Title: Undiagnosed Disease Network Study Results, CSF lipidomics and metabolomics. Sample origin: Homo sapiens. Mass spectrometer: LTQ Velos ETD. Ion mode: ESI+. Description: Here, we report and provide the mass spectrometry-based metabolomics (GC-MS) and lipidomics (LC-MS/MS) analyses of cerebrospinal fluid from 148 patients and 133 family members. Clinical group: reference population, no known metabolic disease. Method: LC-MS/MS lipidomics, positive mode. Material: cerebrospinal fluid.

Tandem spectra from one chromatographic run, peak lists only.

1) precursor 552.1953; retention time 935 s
Mass:
535.3345,496.3037,470.3888,534.1382,495.3245,494.3220,517.1251,324.2613,515.7926,493.4606,419.2761,503.1379,492.2884,411.4174,466.9290,516.4615,467.8711,541.7210
norm. int.:
1000,763,546,366,277,258,191,182,168,166,130,125,102,97,89,84,81,77

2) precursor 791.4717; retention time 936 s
Mass:
733.4389,774.3347,481.2698,405.3052,734.1677,755.3919,482.3053,731.3257,431.3538,607.3787,430.3400,752.6481,469.4484,717.3741,705.9148,759.8166,728.7504,707.3101
norm. int.:
1000,109,80,63,57,50,46,40,35,31,29,25,24,24,23,23,23,22

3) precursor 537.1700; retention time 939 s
Mass:
520.1353,519.4122,479.1798,518.4662,477.2141,281.2010,501.0529,528.4105,211.1123,496.7666,481.4234,504.3146,451.8297,452.6845,526.2382,280.1545,480.0549,466.1768
norm. int.:
1000,720,597,463,390,383,374,331,207,191,166,161,147,142,130,129,121,116

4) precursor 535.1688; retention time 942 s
Mass:
517.0674,526.7881,477.1522,517.7742,475.0446,518.4391,476.0308,479.2732,460.4437,434.7188,529.8915,514.2603,345.2150,255.2363,355.1891,503.4713,527.4481,477.9850
norm. int.:
1000,968,417,391,310,226,218,180,174,158,137,137,131,129,118,116,108,94

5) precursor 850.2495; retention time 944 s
Mass:
355.0697,281.0516,341.0170,266.9990,285.0091,359.0284,223.0627,299.0618,149.0452,225.0437,221.0845,207.0320,147.0656,429.0869,384.0474,483.7327,197.8067,470.1264
norm. int.:
1000,421,393,240,215,183,154,126,105,88,77,68,60,55,45,44,43,39

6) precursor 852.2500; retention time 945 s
Mass:
817.2291,355.0606,816.4362,357.0777,356.0557,505.0827,371.0643,447.1035,445.1002,579.1158,281.0287,431.0896,373.1088,446.0842,429.1027,372.1106,504.1050,503.0690
norm. int.:
1000,310,247,239,155,132,103,101,92,83,81,80,70,65,62,60,56,54

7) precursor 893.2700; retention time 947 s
Mass:
796.4352,723.6041,875.6197,797.6513,541.3069,671.1012,449.5073,756.8551,834.8339,544.1740,824.5861,591.5101,857.6344,808.2457,847.2050,689.5423,744.5253,836.3572
norm. int.:
1000,944,803,756,683,626,615,572,524,478,466,393,378,372,360,356,351,325

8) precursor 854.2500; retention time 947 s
Mass:
819.2246,818.6063,357.0585,356.0786,358.0616,355.0365,373.0888,359.0955,447.0997,431.0542,505.2081,817.4372,507.1700,579.1364,372.0411,446.1714,448.0859,283.0732
norm. int.:
1000,283,252,142,135,129,122,99,98,83,81,80,67,64,62,52,51,48

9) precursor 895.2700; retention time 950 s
Mass:
608.3240,697.5873,838.1569,835.7542,879.1353,810.5168,607.3765,776.7081,836.7161,877.7545,766.5914,764.6588,859.3384,654.8725,618.3914,757.4065,642.6228,866.6110
norm. int.:
1000,976,408,384,368,315,271,251,244,237,228,227,219,216,204,201,196,193

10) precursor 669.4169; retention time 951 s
Mass:
613.3131,611.3700,651.4062,557.2325,633.0518,369.3073,650.8006,606.3597,653.0707,610.2615,584.5775,486.1179,290.1674,609.3536,477.4526,555.0674,624.8073,377.0838
norm. int.:
1000,338,116,99,72,65,58,44,38,32,30,29,25,24,23,23,22,20

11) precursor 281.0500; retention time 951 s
Mass:
207.1612,263.3192,206.0634,245.2492,149.1292,264.3320,205.1865,169.1121,151.0774,119.1395,156.1700,150.0431,262.1251,155.0643,141.0176,222.8643,165.2072,189.0614
norm. int.:
1000,854,512,286,275,212,207,163,132,129,99,84,80,73,67,61,60,42

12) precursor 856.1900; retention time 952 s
Mass:
821.1603,357.0879
norm. int.:
1000,253

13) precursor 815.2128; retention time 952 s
Mass:
697.5296,699.5436,757.4680,755.5734,797.6572,756.4808,779.4361,796.7232,806.2718,731.6229,355.0970,798.7858,730.0039,777.5446,281.0892,606.4626,696.1930,311.0376
norm. int.:
1000,195,164,141,139,110,96,61,60,55,55,54,51,42,36,35,34,33

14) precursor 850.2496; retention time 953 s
Mass:
355.0697,341.0178,281.0506,266.9996,285.0090,359.0299,299.0631,223.0631,149.0451,429.0880,221.0849,297.0866,659.6434,691.5762,604.6313,102.9485,496.0105,90.0855
norm. int.:
1000,549,390,233,205,186,183,154,148,90,79,72,72,70,69,67,57,56

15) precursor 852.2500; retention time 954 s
Mass:
817.1652,355.0540,356.9946,355.9816,815.9285,579.1447,445.0991,371.0902,503.0096,505.0882,429.0129,431.0850,447.1904,281.1270,373.0716,446.1414,504.1773,578.1138
norm. int.:
1000,240,202,172,161,108,105,94,88,87,81,80,77,68,68,54,49,41

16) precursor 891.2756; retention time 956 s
Mass:
831.5284,640.8820,355.3741,872.8437,765.3873,830.6751,385.3452,667.1148,874.2465,697.5624,758.5189,501.3046,445.1584,469.7564,806.2841,814.4120,445.9712,773.5165
norm. int.:
1000,762,678,486,448,442,417,383,346,340,324,315,311,302,299,295,293,276

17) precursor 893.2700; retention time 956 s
Mass:
607.4409,837.4391,599.1358,655.4265,833.3724,874.8848,834.2791,782.6129,542.9803,749.4982,528.2899,876.2966,815.3063,808.3860,772.2712,767.5865,835.3619,855.1885
norm. int.:
1000,270,179,172,153,115,88,80,74,67,62,60,58,52,52,49,46,46

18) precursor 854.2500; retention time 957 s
Mass:
819.3337,818.6780,357.1561,356.1531,355.1560,447.1360,358.1680,359.0588,373.1364,431.1873,507.0378,371.2236,505.0474,445.1245,817.2780,283.1059,433.1000,448.1652
norm. int.:
1000,557,283,192,173,125,122,109,107,104,87,79,75,72,72,68,61,60

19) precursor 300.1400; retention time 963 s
Mass:
283.2473,240.2411,245.1777,282.1986,241.1144,242.1773,214.9900,225.2757,258.7345,254.0305,101.0628,278.0224,243.0985,226.1608,236.2373,115.0969,273.1189,237.0840
norm. int.:
1000,432,369,276,232,214,128,123,116,108,94,92,76,69,63,55,54,51

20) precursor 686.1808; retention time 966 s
Mass:
355.0699,281.0510,223.0636,299.0616,429.0882,341.0176,266.9989,225.0429,285.0096,207.0323,359.0281,297.0822,371.1008,149.0448,209.0116,147.0654
norm. int.:
1000,613,565,247,177,163,130,126,122,98,70,62,45,24,14,12

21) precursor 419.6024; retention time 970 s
Mass:
100.1118,119.1289
norm. int.:
1000,106

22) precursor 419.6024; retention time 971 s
Mass:
100.1376,347.3138,275.2032
norm. int.:
1000,126,24

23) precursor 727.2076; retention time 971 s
Mass:
146.9816,264.2682,543.4343,521.4550,544.4319,543.4953,667.4103,542.4834,522.4619,252.2696,265.2710,541.4791,236.2361,282.2763,184.0720,480.1775,669.3806,123.1151
norm. int.:
1000,809,467,404,147,141,131,123,117,94,93,87,80,79,74,70,66,64

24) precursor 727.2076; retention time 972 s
Mass:
667.4579,668.4401,546.4872,710.4988,564.5748,669.4343,666.5659,709.5637,547.5598,543.5282,717.7320,565.5963,481.4511,718.6159,544.3781,708.5381,642.1657,548.5724
norm. int.:
1000,373,222,159,110,102,90,86,73,71,50,44,41,38,34,31,29,25

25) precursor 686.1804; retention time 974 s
Mass:
355.0698,281.0509,223.0635,299.0614,429.0880,341.0174,225.0429,266.9989,285.0095,207.0323,297.0821,105.0003,359.0281,371.1023,209.0116,155.0163,149.0447,147.0660
norm. int.:
1000,656,604,281,168,151,141,125,113,86,73,65,62,38,17,15,14,11

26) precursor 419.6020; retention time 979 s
Mass:
100.1119,119.1289,101.1152,415.8887
norm. int.:
1000,111,63,21

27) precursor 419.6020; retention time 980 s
Mass:
346.5871,100.2194,347.6374
norm. int.:
1000,187,170

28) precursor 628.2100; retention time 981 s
Mass:
373.0515,371.0821,447.1682,372.0632,445.0982,355.1207,357.0712,446.2162,521.1462,223.2302,611.5659,356.1647,237.1180,610.2828,290.2697,431.1195,224.0920,470.2397
norm. int.:
1000,505,466,350,166,135,117,108,103,80,76,55,32,28,23,22,20,20

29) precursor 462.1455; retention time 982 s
Mass:
342.0174,360.0284,341.0167,430.0878,149.0448,359.0289,147.0650,150.0438,168.1320,325.9862,291.8130
norm. int.:
1000,395,354,232,142,131,81,40,29,28,26

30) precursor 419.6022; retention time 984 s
Mass:
100.1118,119.1288,415.8889
norm. int.:
1000,109,21

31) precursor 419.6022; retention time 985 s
Mass:
100.0848,347.6527,119.1575,275.2013,127.1397,293.3451,149.0336,358.6843,401.3840
norm. int.:
1000,148,74,55,43,19,14,11,11

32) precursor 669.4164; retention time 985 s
Mass:
611.4183,613.3483,633.0421,651.3871,557.2928,569.4175,459.0666,469.1904,482.4895,652.5923,473.3247,641.3853,564.3978,609.2957,526.9976,603.1151,548.3541,389.7682
norm. int.:
1000,377,45,39,32,30,28,26,26,25,22,21,20,19,19,18,18,17

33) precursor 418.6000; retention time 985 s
Mass:
100.1119,119.1287,414.8893
norm. int.:
1000,132,19

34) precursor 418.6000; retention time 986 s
Mass:
100.0844,362.3096,400.2874,358.2546,360.1123,347.3282,101.1035
norm. int.:
1000,41,18,17,16,16,13

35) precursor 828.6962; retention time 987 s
Mass:
702.6884,528.5479,228.0740,402.2147,127.0152,245.0935,128.0216,246.0997,189.0309,227.0678,401.2099,527.5432,198.0632,528.2258,190.0375,302.1624,241.0613,403.2190
norm. int.:
1000,997,396,337,216,182,161,154,62,49,46,32,31,31,31,30,21,16

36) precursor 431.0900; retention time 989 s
Mass:
342.9943,341.0505,341.9914,361.0529,358.9677,360.1506
norm. int.:
1000,179,155,86,18,17

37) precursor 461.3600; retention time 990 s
Mass:
141.1229,289.1005,303.1102,155.1919,307.2329,321.1705,445.0632,149.0533,113.1370,97.1313,287.9301,363.8551,167.1626,401.9135,252.2324,202.0589,376.1151,270.3294
norm. int.:
1000,955,814,685,380,290,271,104,90,85,45,36,27,24,22,14,14,13

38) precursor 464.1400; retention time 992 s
Mass:
343.0140,361.0261,431.0852,341.0133,342.0152,147.0652,360.0345,240.7308,359.0322,221.1077,416.7961,444.8344,459.8044,358.6529,351.1704,451.3426,237.9408,126.1380
norm. int.:
1000,448,244,236,122,117,79,78,70,69,63,60,57,57,57,56,55,55

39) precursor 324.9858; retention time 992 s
Mass:
289.0130,307.3389,251.3097,282.2526,123.0347,297.0553,268.3023,233.1095,265.2514,191.1331,202.1251,194.8574,97.0874,209.1422,137.1566,211.1989,183.0948,227.1259
norm. int.:
1000,950,679,424,327,324,198,146,134,133,111,110,108,97,86,79,62,62

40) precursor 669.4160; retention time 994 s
Mass:
611.4466,613.3546,651.1702,620.2988,369.1301,385.3338,421.1993,588.5802,401.3668,557.2770,652.2876,612.2370,392.1057,660.3043,403.2671,483.4042,609.6472,610.3242
norm. int.:
1000,612,164,119,103,100,80,76,70,68,64,52,51,47,47,44,40,39

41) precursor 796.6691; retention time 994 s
Mass:
496.5218,440.1340,196.0477,496.1969,195.0417,495.5169,441.1384,497.2007,246.0999,165.0310,384.0714,166.0373,740.6077
norm. int.:
1000,486,411,324,213,55,30,22,21,19,18,18,10

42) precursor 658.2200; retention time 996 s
Mass:
237.0792,239.0759,238.0799,163.0604,311.0977,313.0950,312.0987,165.0571,281.0511,283.0475
norm. int.:
1000,401,314,65,50,45,25,14,13,12

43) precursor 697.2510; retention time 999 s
Mass:
638.8356,689.0233,679.6257,680.6234,475.0171,639.7755,661.2290,612.1553,603.6003,637.4314,659.6575,609.0535,622.2549,553.2186,636.5053,628.4828,220.8913,165.0417
norm. int.:
1000,893,656,582,579,512,486,466,373,365,352,336,269,227,210,206,192,186

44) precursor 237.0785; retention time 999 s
Mass:
104.0652,219.1815,207.0805,201.2582,179.1216,181.1288,121.0816,207.9295,159.0648,224.2776,105.0644,157.1544,135.0771,223.2372,72.9015,147.1215,89.0466,175.1156
norm. int.:
1000,558,170,148,93,67,62,61,57,45,43,39,30,29,21,20,17,14

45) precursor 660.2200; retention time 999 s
Mass:
239.0760,237.0792,238.0799,240.0766,241.0722,163.0605,313.0948,165.0570,311.0979,312.0988,314.0954,315.0949,283.0486,164.0593,357.0678,181.0704
norm. int.:
1000,923,498,210,123,88,73,44,30,29,24,20,17,15,13,10

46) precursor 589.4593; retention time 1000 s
Mass:
531.4045,571.3290,469.2743,385.2495,455.2895,370.0691,383.3879,532.3860,527.8506,529.5441,357.1299,570.6374,470.3582,323.2997,293.0757,497.5586,533.2770,367.1482
norm. int.:
1000,54,36,33,26,25,24,23,19,19,19,19,17,17,15,15,13,13

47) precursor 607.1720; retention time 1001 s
Mass:
237.0762,385.0737,163.0345,311.0854,133.0549,551.3282,281.0796,207.0952,429.1579,149.0496,355.1282,181.0245,255.2707,223.1337,385.7180,401.1189,295.2669,503.1842
norm. int.:
1000,779,772,730,73,68,54,44,43,40,40,38,25,20,17,15,13,12

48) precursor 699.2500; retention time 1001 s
Mass:
640.5364,681.4001,614.2685,663.7860,312.2118,641.5543,516.5967,611.0559,682.3026,639.2937,655.9444,583.0187,682.9703,625.7844,615.1266,662.8077,387.1992,481.3642
norm. int.:
1000,216,155,87,70,66,63,57,56,53,49,43,43,42,40,39,38,34

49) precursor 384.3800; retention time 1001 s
Mass:
311.3321,100.1419,118.1389
norm. int.:
1000,229,12

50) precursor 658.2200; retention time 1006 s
Mass:
237.0790,239.0756,238.0795,163.0602,311.0978,313.0945,312.0984,165.0566,223.0644
norm. int.:
1000,433,280,67,53,38,23,13,13

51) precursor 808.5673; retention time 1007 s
Mass:
650.4214,649.4694,621.4371,666.4308,184.0520,537.2662,648.4701,762.5775,678.5248,620.6472,222.0585,694.4464,606.4071,477.2796,634.4560,550.3445,478.3179,622.3964
norm. int.:
1000,594,278,220,187,150,143,112,86,51,45,39,39,30,25,24,21,17

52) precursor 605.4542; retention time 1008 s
Mass:
605.4622,401.2246,587.6054,545.4636,588.6147,586.6114,569.4139,469.4214,547.0182,505.3410,520.3487,419.8612,541.6132,506.2050,573.6521,203.1073,365.0333,437.0965
norm. int.:
1000,542,298,219,115,104,78,75,65,63,62,54,54,53,53,51,48,45

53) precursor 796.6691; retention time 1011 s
Mass:
496.5221,440.1343,196.0478,496.1973,195.0418,495.5175,441.1386,497.2012,246.1002,165.0311,384.0719,166.0374
norm. int.:
1000,471,407,328,211,46,25,20,20,19,19,18

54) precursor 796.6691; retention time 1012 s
Mass:
496.4388,740.5039,495.8320,440.0759,497.3159
norm. int.:
1000,161,137,22,21

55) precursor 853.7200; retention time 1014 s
Mass:
495.5154,496.1962,440.1349,494.5046,795.6638,670.4884,196.0476,644.8460,429.7512,457.8113,300.9760,509.2592,319.9347,282.1729,271.9989,328.8434,489.3610,659.7499
norm. int.:
1000,433,233,79,70,67,60,52,50,50,48,46,46,46,45,44,43,43

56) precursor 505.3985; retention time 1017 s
Mass:
505.4059,496.9714,488.3781,487.5179,447.5179,445.4458,460.9388,419.6505,386.8011,469.7402,283.1558,459.2427,192.8756,384.9568,370.8772,281.0151,464.9569,420.4620
norm. int.:
1000,822,585,435,320,194,166,134,120,120,108,98,85,83,78,74,73,70

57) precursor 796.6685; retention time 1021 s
Mass:
496.5216,440.1339,196.0477,496.1968,195.0416,495.5158,441.1385,652.4665,497.1999,528.4742,384.0719,166.0374,246.0993,165.0313
norm. int.:
1000,424,352,345,189,56,30,29,28,24,16,15,15,15

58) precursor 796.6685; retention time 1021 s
Mass:
496.4308,740.6348,711.5553,497.1470,440.1151
norm. int.:
1000,148,82,41,20

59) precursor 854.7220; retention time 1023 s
Mass:
496.5222,652.4653,528.4734,441.2362,496.1971,133.0855,807.7380,440.1325,184.0733,711.5230,808.7501,219.1733,412.0005,417.1796,247.2025,196.0468,546.2839,526.3264
norm. int.:
1000,913,814,634,447,365,341,318,309,306,269,208,197,185,184,178,169,165

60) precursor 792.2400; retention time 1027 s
Mass:
743.1844,505.0972,757.1938,503.0604,431.1625,742.1371,504.1581,429.0720,430.1219,281.0565,447.1061,371.0291,373.1154,521.1327,355.1208,445.1816,446.1735,357.1086
norm. int.:
1000,504,363,205,192,184,173,143,125,110,101,93,92,90,79,75,69,62
